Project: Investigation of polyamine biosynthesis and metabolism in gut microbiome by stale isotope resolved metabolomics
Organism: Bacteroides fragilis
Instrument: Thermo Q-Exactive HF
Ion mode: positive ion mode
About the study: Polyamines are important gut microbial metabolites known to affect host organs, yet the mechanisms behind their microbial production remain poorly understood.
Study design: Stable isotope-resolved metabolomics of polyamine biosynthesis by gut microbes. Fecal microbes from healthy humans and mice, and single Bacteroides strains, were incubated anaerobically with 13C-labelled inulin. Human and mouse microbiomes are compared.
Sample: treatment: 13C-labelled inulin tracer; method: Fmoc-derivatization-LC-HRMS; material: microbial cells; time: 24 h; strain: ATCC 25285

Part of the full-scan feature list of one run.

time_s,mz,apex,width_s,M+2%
762,99.056,1.4e6,8,-
763,406.214,8.8e5,6,-
763,83.061,5.1e6,3,-
763,555.225,3.4e6,27,-
763,129.102,2.6e6,14,-
763,97.077,1.7e6,17,-
763,122.072,1.5e6,14,-
763,435.395,1.1e6,9,-
764,99.513,1.4e6,33,-
765,98.512,4.5e6,29,-
765,247.206,8.6e5,8,-
765,111.021,3.0e6,19,-
765,130.159,2.6e6,127,-
765,112.018,1.3e6,41,-
766,139.988,1.9e6,73,-
769,374.303,4.5e6,7,-
769,130.159,2.4e6,6,-
769,268.264,2.1e6,9,-
769,226.180,1.1e6,9,-
769,427.303,9.7e5,11,-
769,314.269,1.5e6,10,-
771,387.311,2.2e6,11,-
771,343.212,9.4e5,10,-
772,164.071,8.3e6,10,-
772,182.081,1.4e6,9,-
773,124.087,7.1e6,4,-
773,123.079,2.3e6,4,-
773,81.045,1.3e6,3,-
773,99.056,1.3e6,3,-
773,140.082,1.2e6,4,-
773,85.040,8.8e5,2,-
774,226.071,8.4e6,10,-
774,121.065,7.0e6,10,-
774,281.284,3.4e6,9,-
774,118.065,1.3e6,11,-
774,468.311,9.4e5,9,-
774,233.226,9.1e5,11,-
775,269.248,7.5e6,11,9
775,604.209,5.8e6,12,11
775,251.237,3.4e6,11,12
